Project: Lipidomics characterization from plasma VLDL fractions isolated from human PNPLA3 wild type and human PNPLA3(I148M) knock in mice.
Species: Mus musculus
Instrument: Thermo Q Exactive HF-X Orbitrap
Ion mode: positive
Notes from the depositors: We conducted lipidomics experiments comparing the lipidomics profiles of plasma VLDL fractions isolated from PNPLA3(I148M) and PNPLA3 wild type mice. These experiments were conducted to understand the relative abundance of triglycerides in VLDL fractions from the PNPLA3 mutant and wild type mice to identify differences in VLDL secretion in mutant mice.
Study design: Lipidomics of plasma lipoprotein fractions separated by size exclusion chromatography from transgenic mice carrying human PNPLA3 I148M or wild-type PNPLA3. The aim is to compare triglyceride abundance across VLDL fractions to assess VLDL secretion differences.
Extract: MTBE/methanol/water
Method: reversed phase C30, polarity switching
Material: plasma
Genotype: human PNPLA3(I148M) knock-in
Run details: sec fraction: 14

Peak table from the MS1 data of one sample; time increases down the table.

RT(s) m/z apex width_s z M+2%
23 228.0074 3.9e5 4 - -
54 355.9340 2.9e5 34 - -
60 313.9960 4.2e5 5 - -
60 272.9695 2.4e5 5 - -
60 316.2115 2.3e5 5 - -
60 240.0275 2.3e5 4 - -
60 259.0722 2.2e5 4 - -
60 429.3186 1.9e5 7 - -
60 213.0907 1.9e5 4 - -
60 415.3030 1.8e5 12 - -
60 432.6936 1.6e5 5 - -
60 430.6966 1.5e5 5 - -
60 208.8909 1.5e5 4 - -
60 457.3497 1.5e5 12 - -
60 256.8205 1.5e5 5 - -
60 314.7790 1.4e5 5 - -
60 241.0834 1.4e5 6 - -
60 374.7347 1.1e5 5 - -
60 254.8234 1.1e5 4 - -
60 372.7377 1.1e5 5 - -
60 488.6552 1.1e5 5 - -
60 490.6524 1.1e5 5 - -
61 355.2815 4.4e5 12 1 -
61 371.2767 3.9e5 11 1 -
61 208.1543 3.7e5 7 - -
61 443.3341 3.4e5 9 1 -
61 388.2539 3.4e5 7 - -
61 399.3081 2.7e5 10 - -
61 245.0996 2.7e5 8 - -
61 341.2660 2.6e5 14 - -
61 212.1181 2.6e5 5 1 -
61 349.1831 2.4e5 5 - -
61 432.2803 2.2e5 13 - -
61 230.1175 2.0e5 8 - -
61 275.1099 2.0e5 10 - -
61 385.2922 1.8e5 10 - -
61 206.8939 1.7e5 5 - -
61 218.9196 1.7e5 6 - -
61 327.2015 1.5e5 8 - -
61 231.0838 1.4e5 7 - -
61 476.3066 1.4e5 20 - -
61 244.0344 1.3e5 5 - -
61 319.1361 1.2e5 10 - -
61 328.1961 1.1e5 8 - -
61 393.2096 1.1e5 5 - -
61 531.3868 1.1e5 16 - -
61 413.3237 1.0e5 10 - -
61 260.2219 9.6e4 16 - -
62 487.3604 1.8e5 11 - -
62 289.1256 1.5e5 6 - -
62 203.0079 1.0e5 4 - -
63 369.2977 1.2e5 13 - -
63 473.3450 9.7e4 9 - -
64 275.1461 3.8e5 8 - -
64 231.1199 3.7e5 11 - -
64 201.0733 2.6e5 10 - -
64 245.1356 2.6e5 10 - -
64 215.0890 2.4e5 11 - -
64 296.1703 2.1e5 11 - -
64 259.1150 2.0e5 8 - -
64 298.1860 1.5e5 16 - -
64 257.1788 1.3e5 8 - -
64 284.1704 1.2e5 15 - -
64 319.1728 1.2e5 8 - -
64 303.1412 1.1e5 6 - -
64 270.1910 9.6e4 8 - -
65 201.1097 2.8e5 8 - -
65 257.0995 2.3e5 6 - -
65 289.1621 1.5e5 19 - -
65 230.1389 1.1e5 18 - -
65 284.2066 1.1e5 11 - -
65 265.1045 1.1e5 15 - -
65 269.0994 1.0e5 6 - -
65 317.1569 1.0e5 9 - -
65 210.1106 9.3e4 8 - -
65 229.1046 2.0e5 10 - -
65 240.1804 1.9e5 18 - -
65 202.1437 1.7e5 17 - -
65 457.2770 1.7e5 15 - -
65 259.1515 1.6e5 10 - -
65 244.1542 1.6e5 13 - -
65 290.2112 1.1e5 9 - -
65 224.1497 9.9e4 28 - -
65 254.0940 9.3e4 12 - -
67 210.1699 2.0e5 11 - -
67 238.1651 1.2e5 15 - -
67 251.1116 1.2e5 19 - -
67 327.1779 1.1e5 22 - -
68 285.1307 4.1e5 15 - -
68 271.1150 2.3e5 10 - -
68 339.2639 1.6e5 8 - -
68 212.1644 1.5e5 14 - -
68 250.1651 1.5e5 11 - -
68 241.1046 1.4e5 8 - -
68 361.2457 1.1e5 6 - -
68 246.1851 1.0e5 10 - -
68 209.1007 3.9e5 11 - -
68 251.1251 2.4e5 13 - -
68 331.2084 2.3e5 11 - -
68 232.1543 2.0e5 13 - -
68 329.1933 1.8e5 15 - -
68 253.1410 1.8e5 14 - -
68 325.1618 1.8e5 14 - -
68 235.2168 1.7e5 9 - -
68 222.1466 1.7e5 11 - -
68 258.1698 1.5e5 11 - -
68 307.1514 1.3e5 14 - -
68 293.1358 1.3e5 8 - -
68 267.1197 1.3e5 11 - -
68 268.2269 1.1e5 9 - -
68 239.0890 1.1e5 6 - -
68 288.1802 1.1e5 14 - -
68 252.1573 1.1e5 9 - -
68 297.1308 1.0e5 13 - -
68 311.2554 9.6e4 10 - -
68 367.1722 9.5e4 11 - -
69 267.1570 2.5e5 13 - -
69 340.1363 2.5e5 9 - -
69 295.1517 2.1e5 20 - -
69 311.1461 2.1e5 12 - -
69 255.1201 1.9e5 11 - -
69 225.1889 1.7e5 9 - -
69 216.1594 1.5e5 15 - -
69 329.1569 1.4e5 15 - -
69 246.1698 1.4e5 15 - -
69 238.1781 1.2e5 9 - -
69 237.1479 1.1e5 12 - -
69 249.1467 1.1e5 17 - -
69 345.2407 1.0e5 6 - -
69 327.1411 9.9e4 8 - -
69 291.1566 9.8e4 15 - -
69 339.1396 9.8e4 9 - -
69 341.1570 9.6e4 13 - -
70 353.2797 2.9e5 8 1 -
70 265.1410 2.7e5 11 - -
70 283.1516 2.6e5 10 - -
70 344.2373 2.1e5 10 - -
70 301.1621 1.8e5 16 - -
70 279.1571 1.7e5 13 - -
70 318.1908 1.7e5 11 - -
70 235.1301 1.6e5 14 - -
70 268.2117 1.5e5 7 - -
70 260.1856 1.4e5 14 - -
70 228.1594 1.4e5 6 - -
70 284.1487 1.4e5 8 - -
70 206.1175 1.3e5 11 - -
70 242.1749 1.1e5 21 - -
70 208.1694 1.1e5 13 - -
70 220.1696 9.4e4 10 - -
71 254.1362 4.0e5 10 - -
71 230.1751 3.7e5 10 - -
71 259.0940 2.9e5 19 - -
71 375.2617 2.3e5 8 - -
71 256.1541 2.1e5 12 - -
71 225.1485 2.1e5 12 - -
71 258.2064 2.0e5 12 - -
71 309.2268 1.6e5 10 - -
71 313.1617 1.6e5 14 - -
71 323.1461 1.5e5 14 - -
71 350.2663 1.5e5 17 - -
71 260.2009 1.5e5 13 - -
71 311.1832 1.3e5 25 - -
71 287.1465 1.3e5 13 - -
71 286.2010 1.2e5 9 - -
71 305.1725 1.1e5 10 - -
71 321.2043 9.9e4 31 - -
71 231.1589 9.5e4 11 - -
72 310.2223 3.6e5 10 - -
72 266.1726 3.6e5 10 - -
72 243.1565 3.1e5 11 - -
72 281.1736 2.8e5 11 - -
72 293.1956 2.7e5 10 - -
72 269.1723 1.9e5 14 - -
72 266.1963 1.8e5 14 - -
72 297.1673 1.8e5 10 - -
72 204.1747 1.7e5 16 - -
72 350.1806 1.6e5 9 - -
72 290.1961 1.5e5 13 - -
72 263.1621 1.4e5 12 - -
72 272.1854 1.3e5 16 - -
72 466.1753 1.3e5 7 - -
72 234.1852 1.3e5 14 - -
72 241.1426 1.2e5 12 - -
72 265.2010 1.2e5 11 - -
72 238.2011 1.2e5 10 - -
72 213.1483 1.1e5 10 - -
72 363.2852 1.1e5 10 - -
72 314.1808 1.0e5 20 - -
72 385.1830 9.7e4 5 - -
72 335.1828 9.4e4 10 - -
73 252.2168 3.3e5 10 - -
73 309.1670 3.1e5 12 - -
73 280.2121 3.0e5 13 - -
73 280.1756 2.0e5 10 - -
73 321.1662 2.0e5 11 - -
73 287.1825 1.9e5 10 - -
73 306.1908 1.8e5 10 - -
73 223.1692 1.7e5 14 - -
73 221.1750 1.5e5 10 - -
73 293.1721 1.5e5 13 - -
73 227.1642 1.5e5 11 - -
73 302.1960 1.5e5 17 - -
73 389.2775 1.5e5 7 - -
73 239.1638 1.4e5 14 - -
73 218.1903 1.3e5 16 - -
73 575.2307 1.3e5 6 - -
73 292.1754 1.2e5 9 - -
73 297.2038 1.2e5 24 - -
73 277.1778 1.2e5 15 - -
73 301.1983 1.1e5 8 - -
73 240.1957 1.1e5 10 - -
73 249.1701 1.1e5 19 - -
73 288.1955 1.0e5 11 - -
73 324.2378 1.0e5 15 - -
73 307.1884 9.9e4 19 - -
73 358.2068 9.9e4 6 - -
73 221.1537 9.8e4 10 - -
73 283.1886 9.3e4 24 - -
74 365.1918 4.3e5 10 - -
74 285.1670 2.8e5 14 - -
74 257.1720 2.3e5 11 - -
74 256.1907 2.0e5 17 - -
74 244.2268 1.9e5 16 - -
74 367.2954 1.8e5 9 - -
74 292.2117 1.7e5 11 - -
74 284.1854 1.6e5 12 - -
74 308.2066 1.5e5 12 - -
74 286.2373 1.5e5 12 - -
74 358.2526 1.5e5 9 - -
74 206.1539 1.3e5 21 - -
74 337.1978 1.2e5 22 - -
74 296.2431 1.1e5 9 - -
74 384.2954 1.1e5 11 - -
74 270.2062 1.1e5 12 - -
74 260.1492 1.1e5 18 - -
75 293.1087 3.0e5 8 - -
75 235.1905 1.9e5 10 - -
75 237.1849 1.7e5 24 - -
75 251.1638 1.6e5 12 - -
75 309.1306 1.5e5 15 - -
75 288.2170 1.5e5 10 - -
75 304.1751 1.5e5 12 - -
75 336.2016 1.3e5 14 - -
75 320.2066 1.3e5 18 - -
75 241.1795 1.3e5 15 - -
75 304.2117 1.2e5 14 - -
75 302.2328 1.1e5 25 - -
75 256.0866 1.0e5 24 - -
75 251.1966 9.5e4 7 - -
75 235.1694 9.5e4 12 - -
76 359.9539 2.0e5 9 - -
76 272.2218 1.5e5 16 - -
76 211.1691 1.5e5 12 - -
76 271.2265 1.4e5 14 - -
76 378.2120 1.3e5 14 - -
76 253.1790 1.3e5 16 - -
76 368.2640 1.1e5 10 - -
77 357.9559 4.3e5 8 - -
77 306.2902 2.2e5 13 - -
77 403.2931 2.0e5 12 - -
77 255.1952 1.4e5 16 - -
77 312.1797 1.3e5 14 - -
77 326.1956 1.1e5 9 - -
77 273.2534 1.1e5 9 - -
77 390.2425 1.1e5 9 - -
78 381.3110 4.0e5 12 1 -
79 376.2589 3.1e5 10 1 -
79 277.1426 2.8e5 13 - -
79 310.2352 1.8e5 11 - -
79 361.2716 1.4e5 15 - -
79 421.3175 1.0e5 9 - -
80 230.1903 4.2e5 8 - -
80 436.3168 1.7e5 10 - -
80 340.2113 1.4e5 12 - -
80 242.2114 1.3e5 16 - -
81 294.2275 3.3e5 12 - -
81 277.2010 1.5e5 11 - -
81 321.2270 1.1e5 8 - -
82 338.2534 3.5e5 9 - -
82 343.2090 1.7e5 14 - -
82 375.3579 1.1e5 9 - -
83 271.0026 1.8e5 6 - -
83 305.2101 9.5e4 28 - -
84 388.1751 1.1e5 9 - -
84 267.1944 1.0e5 24 - -
84 323.2194 9.6e4 31 - -
85 353.0783 3.8e5 8 1 -
85 294.2637 1.2e5 6 - -
86 209.1536 2.1e5 11 - -
87 403.1863 2.4e5 9 1 -
87 227.2004 1.4e5 12 - -
87 651.2204 1.2e5 6 - -
88 263.2005 1.9e5 9 - -
88 307.2479 1.1e5 17 - -
88 303.1938 1.0e5 17 - -
88 401.3738 9.9e4 8 - -
88 387.1928 1.2e5 6 - -
89 298.2374 1.6e5 10 - -
90 217.1623 1.1e5 7 - -
90 243.0838 1.0e5 8 - -
91 250.1590 1.3e5 7 - -
92 258.2428 9.5e4 11 - -
93 214.2529 3.4e5 11 1 -
94 298.2739 1.2e5 13 - -
95 209.1899 1.6e5 7 - -
95 250.2164 1.2e5 9 - -
96 270.2426 1.2e5 24 - -
96 337.2348 1.0e5 16 - -
97 271.1692 2.5e5 10 - -
97 268.1906 1.9e5 9 - -
97 316.2845 1.0e5 14 - -
98 289.2372 2.9e5 8 - -
98 258.2215 2.2e5 6 1 -
98 445.3999 9.3e4 22 - -
98 287.2003 1.2e5 31 - -
99 307.2263 1.5e5 13 - -
99 324.2531 1.3e5 11 - -
101 329.2082 1.7e5 10 - -
101 265.1778 1.6e5 7 - -
101 340.1389 1.0e5 10 - -
102 289.2160 1.2e5 13 - -
103 321.2413 1.1e5 24 - -
104 359.3630 1.5e5 13 - -
106 402.2272 1.8e5 10 - -
106 481.1948 1.1e5 9 - -
107 707.2830 2.6e5 8 1 -
107 416.2061 2.4e5 9 1 -
107 387.1912 2.1e5 11 1 -
109 417.4050 2.1e5 11 1 -
111 232.1121 3.7e5 7 1 -
111 310.1797 3.1e5 11 - -
111 289.1537 1.6e5 9 - -
112 326.2688 2.8e5 12 1 -
112 330.1800 2.1e5 9 - -
112 354.3001 1.7e5 11 - -
112 311.1830 1.3e5 15 - -
113 309.2422 3.6e5 10 1 -
113 355.2353 3.1e5 9 1 -
113 211.1097 2.9e5 9 - -
113 311.2092 2.7e5 9 - -
113 273.2212 1.6e5 10 - -
113 331.2249 1.5e5 11 - -
113 385.3787 1.3e5 18 - -
113 298.3468 9.5e4 9 - -
114 313.1432 1.3e5 10 - -
116 405.2224 9.9e4 10 - -
118 443.4209 1.7e5 15 - -
118 265.1433 1.3e5 10 - -
118 383.2040 1.1e5 10 - -
119 288.2532 4.4e5 25 1 -
119 316.3209 1.8e5 22 - -
119 421.2327 1.1e5 9 - -
120 302.3052 2.6e5 41 1 -
120 205.0860 1.5e5 8 - -
120 437.3739 1.0e5 11 - -
120 708.4903 9.9e4 13 - -
121 324.2167 3.2e5 9 1 -
121 342.1675 1.7e5 9 - -
121 664.4638 1.6e5 12 1 -
121 209.0810 1.5e5 10 - -
123 300.2896 1.1e5 12 - -
124 355.9342 4.2e5 211 - -
124 620.4372 2.2e5 12 1 -
124 228.2686 1.3e5 16 - -
124 576.4110 2.9e5 12 1 -
125 532.3848 2.7e5 12 1 -
127 488.3582 2.3e5 12 1 -
127 273.1847 1.2e5 12 - -
128 242.2842 1.9e5 14 - -
128 528.4111 1.6e5 12 - -
128 572.4373 1.2e5 14 - -
129 444.3318 2.0e5 10 - -
129 457.4173 1.2e5 8 - -
130 484.3845 2.8e5 11 - -
131 308.2793 1.2e5 28 - -
131 400.3060 9.8e4 12 - -
132 440.3583 3.0e5 11 1 -
132 291.2527 1.0e5 34 - -
133 258.2791 3.2e5 14 1 -
133 352.3061 1.3e5 12 - -
133 302.2475 1.0e5 8 - -
134 501.4628 4.2e5 15 1 -
134 396.3321 3.0e5 11 - -
134 577.3851 1.3e5 18 - -
137 269.2087 2.0e5 13 - -
137 407.2007 1.2e5 12 - -
137 343.3682 1.7e5 13 1 -
137 483.4329 1.0e5 11 - -
138 247.2267 1.1e5 10 - -
139 425.2145 4.1e5 11 1 -
139 290.0745 9.6e4 180 - -
140 403.2327 4.1e5 11 1 -
144 201.0083 1.3e5 5 - -
145 369.3839 2.1e5 13 1 -
149 329.2105 1.8e5 10 - -
151 280.2637 9.5e4 18 - -
153 429.4051 1.4e5 12 - -
154 326.3779 3.0e5 15 1 -
154 306.2636 1.8e5 10 - -
154 311.2189 1.8e5 9 - -
